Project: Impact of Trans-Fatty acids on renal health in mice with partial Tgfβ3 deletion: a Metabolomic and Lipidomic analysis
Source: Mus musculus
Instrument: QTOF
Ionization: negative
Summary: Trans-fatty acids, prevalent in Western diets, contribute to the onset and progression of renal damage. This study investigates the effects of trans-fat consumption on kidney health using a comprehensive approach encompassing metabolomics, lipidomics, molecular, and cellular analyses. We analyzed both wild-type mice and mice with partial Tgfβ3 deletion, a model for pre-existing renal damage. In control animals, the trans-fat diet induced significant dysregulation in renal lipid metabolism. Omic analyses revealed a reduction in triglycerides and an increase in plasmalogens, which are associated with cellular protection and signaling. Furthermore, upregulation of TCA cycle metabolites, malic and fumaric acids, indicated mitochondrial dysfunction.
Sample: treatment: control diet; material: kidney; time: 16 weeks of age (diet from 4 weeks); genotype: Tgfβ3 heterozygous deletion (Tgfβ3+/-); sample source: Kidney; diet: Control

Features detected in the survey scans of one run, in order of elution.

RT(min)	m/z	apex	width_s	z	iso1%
30.03	365.889	1.4e3	41	-	-
30.03	305.877	1.2e3	8	-	-
30.06	482.814	1.8e3	679	-	-
30.06	290.934	1.2e3	86	-	-
30.06	276.897	1.2e3	21	-	-
30.08	305.863	2.2e3	59	-	-
30.08	353.857	1.8e3	264	-	-
30.10	592.835	1.2e3	82	-	-
30.10	466.830	1.2e3	74	-	-
30.11	310.964	1.7e3	230	-	-
30.13	166.866	1.1e3	41	-	-
30.16	188.947	2.3e3	71	-	-
30.16	370.003	2.3e3	293	-	-
30.20	131.951	4.0e3	735	-	-
30.20	437.814	2.3e3	675	-	-
30.20	128.933	1.2e3	15	-	-
30.21	265.972	1.8e3	331	-	-
30.21	724.952	1.2e3	74	-	-
30.23	299.935	3.0e3	306	-	-
30.23	730.050	1.5e3	308	1	66
30.25	119.932	1.3e3	11	-	-
30.25	144.870	1.2e3	99	-	-
30.25	363.927	1.2e3	52	-	-
30.28	254.936	3.1e3	304	-	-
30.28	453.788	1.4e3	497	-	-
30.28	236.928	1.3e3	89	-	-
30.28	236.947	1.2e3	15	-	-
30.33	754.076	1.4e3	417	-	-
30.33	523.988	1.4e3	86	-	-
30.33	342.850	1.2e3	9	-	-
30.35	324.889	2.4e3	244	-	-
30.36	276.898	1.3e3	34	-	-
30.36	255.940	1.2e3	60	-	-
30.40	398.882	1.1e3	77	-	-
30.41	88.933	1.2e3	11	-	-
30.41	257.922	1.1e3	24	-	-
30.43	294.994	4.0e3	313	-	-
30.43	204.891	1.3e3	148	-	-
30.46	815.099	1.3e3	46	-	-
30.48	404.855	1.2e3	53	-	-
